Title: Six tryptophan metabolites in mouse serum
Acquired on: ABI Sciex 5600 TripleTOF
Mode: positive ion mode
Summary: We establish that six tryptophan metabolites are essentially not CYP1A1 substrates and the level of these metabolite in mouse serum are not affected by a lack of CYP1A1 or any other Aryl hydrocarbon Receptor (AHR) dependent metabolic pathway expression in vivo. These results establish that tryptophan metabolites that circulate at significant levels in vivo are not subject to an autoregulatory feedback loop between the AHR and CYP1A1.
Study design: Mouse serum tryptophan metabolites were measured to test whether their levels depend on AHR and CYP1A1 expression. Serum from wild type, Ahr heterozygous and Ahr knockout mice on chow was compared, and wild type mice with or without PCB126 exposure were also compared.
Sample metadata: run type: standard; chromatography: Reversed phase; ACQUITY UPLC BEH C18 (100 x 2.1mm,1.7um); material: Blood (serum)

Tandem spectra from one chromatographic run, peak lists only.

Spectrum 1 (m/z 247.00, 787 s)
mz 119.0834, y 10
mz 121.0998, y 21
mz 124.0836, y 54
mz 218.8797, y 28
mz 229.1659, y 100

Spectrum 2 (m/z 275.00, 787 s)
mz 81.0720, y 31
mz 119.0881, y 19
mz 131.0812, y 19
mz 173.1384, y 89
mz 217.1560, y 100

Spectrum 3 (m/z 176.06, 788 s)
mz 55.9357, y 51
mz 57.9311, y 13
mz 91.0508, y 49
mz 93.9006, y 100
mz 134.9305, y 40
mz 149.1042, y 21

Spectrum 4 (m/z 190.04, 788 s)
mz 159.0774, y 100

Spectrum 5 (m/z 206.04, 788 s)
mz 160.0947, y 100

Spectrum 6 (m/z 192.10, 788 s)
mz 77.0392, y 76
mz 132.8992, y 100

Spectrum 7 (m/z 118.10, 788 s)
mz 55.0566, y 4
mz 55.9336, y 18
mz 57.9338, y 4
mz 58.0654, y 100
mz 59.0729, y 22
mz 59.9304, y 7
mz 61.9290, y 9
mz 71.9303, y 9
mz 72.9367, y 24
mz 76.9340, y 13
mz 89.9356, y 8
mz 98.9617, y 4

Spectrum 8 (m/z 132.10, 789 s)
mz 61.9256, y 7
mz 62.9293, y 100
mz 63.9237, y 5
mz 72.9332, y 21
mz 73.9361, y 20
mz 89.9399, y 8
mz 90.9036, y 6
mz 102.9519, y 12
mz 103.9545, y 40

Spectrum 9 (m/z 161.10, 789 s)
mz 55.9363, y 5
mz 57.9322, y 14
mz 74.9352, y 48
mz 77.0356, y 16
mz 105.0369, y 6
mz 115.0532, y 20
mz 119.0851, y 20
mz 128.0614, y 14
mz 133.0658, y 100
mz 133.0999, y 21
mz 146.0792, y 37
mz 146.0946, y 7

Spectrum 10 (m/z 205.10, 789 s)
mz 91.0605, y 34
mz 96.9618, y 17
mz 123.0793, y 100
mz 127.0499, y 30
mz 149.0275, y 97
mz 159.9742, y 45

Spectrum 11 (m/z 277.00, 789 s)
mz 67.0516, y 15
mz 95.0923, y 17
mz 123.0791, y 26
mz 129.0665, y 34
mz 143.0793, y 35
mz 161.0974, y 15
mz 175.1097, y 31
mz 235.1687, y 100

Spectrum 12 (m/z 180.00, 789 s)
mz 68.0558, y 23
mz 120.0866, y 70
mz 122.1023, y 31
mz 134.0977, y 74
mz 137.0878, y 100

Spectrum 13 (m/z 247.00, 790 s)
mz 124.0876, y 39
mz 175.1106, y 31
mz 204.1018, y 100
mz 205.8499, y 22
mz 229.1499, y 12

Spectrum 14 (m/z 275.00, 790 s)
mz 83.0836, y 30
mz 91.0555, y 31
mz 105.0644, y 100
mz 113.0588, y 17
mz 131.0837, y 37

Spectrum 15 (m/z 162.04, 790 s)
mz 73.0290, y 100
mz 98.9636, y 8
mz 99.9659, y 4
mz 116.0667, y 7
mz 116.0751, y 19
mz 146.0938, y 16

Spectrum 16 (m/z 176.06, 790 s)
mz 92.9025, y 9
mz 130.0609, y 44
mz 160.1113, y 100

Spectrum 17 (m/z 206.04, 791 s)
mz 160.0892, y 100

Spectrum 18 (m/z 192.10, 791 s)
mz 192.1333, y 100
mz 192.1480, y 67

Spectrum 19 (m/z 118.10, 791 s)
mz 55.9343, y 8
mz 57.9344, y 4
mz 58.0651, y 100
mz 59.0730, y 22
mz 59.9298, y 15
mz 61.9265, y 6
mz 71.9268, y 7
mz 72.9360, y 16
mz 76.9326, y 21
mz 89.9408, y 12

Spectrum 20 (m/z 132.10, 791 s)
mz 61.9273, y 16
mz 62.9289, y 100
mz 63.9255, y 8
mz 72.9376, y 42
mz 103.9552, y 59

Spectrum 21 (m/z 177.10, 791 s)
mz 55.9361, y 11
mz 57.9390, y 7
mz 65.0385, y 24
mz 79.0523, y 9
mz 91.0490, y 19
mz 91.0600, y 14
mz 94.9012, y 63
mz 95.0914, y 24
mz 96.9567, y 5
mz 128.0596, y 28
mz 135.1074, y 28
mz 135.9262, y 100
mz 149.0185, y 81
mz 149.0325, y 12

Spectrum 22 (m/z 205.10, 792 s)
mz 57.9331, y 37
mz 91.0553, y 31
mz 103.0534, y 66
mz 105.0743, y 100
mz 107.0850, y 17
mz 115.0560, y 96
mz 121.1020, y 18
mz 123.0812, y 54
mz 135.0770, y 57
mz 175.0740, y 86

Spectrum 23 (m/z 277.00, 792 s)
mz 91.0547, y 26
mz 183.0340, y 12
mz 185.0542, y 37
mz 217.8574, y 100
mz 235.1664, y 28

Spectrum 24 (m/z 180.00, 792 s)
mz 73.0264, y 55
mz 93.9743, y 83
mz 108.0784, y 44
mz 137.0967, y 100

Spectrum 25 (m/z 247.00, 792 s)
mz 124.0854, y 100
mz 147.0386, y 20
mz 165.0868, y 31
mz 229.1797, y 37

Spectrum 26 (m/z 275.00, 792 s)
mz 67.0549, y 5
mz 109.0999, y 41
mz 119.0849, y 7
mz 127.8848, y 7
mz 149.0911, y 16
mz 201.0782, y 41
mz 215.8685, y 100
mz 260.1230, y 10

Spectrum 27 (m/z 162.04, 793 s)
mz 70.0664, y 17
mz 73.0288, y 100
mz 99.9659, y 7
mz 116.0686, y 47
mz 131.0684, y 8
mz 134.0800, y 8
mz 146.0758, y 8
mz 146.0940, y 14
mz 146.1016, y 4

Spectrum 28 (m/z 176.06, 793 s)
mz 134.9313, y 12
mz 160.1064, y 100

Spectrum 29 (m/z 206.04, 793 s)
mz 73.0285, y 100

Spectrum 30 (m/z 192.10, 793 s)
mz 97.9316, y 57
mz 119.0489, y 63
mz 133.8986, y 100
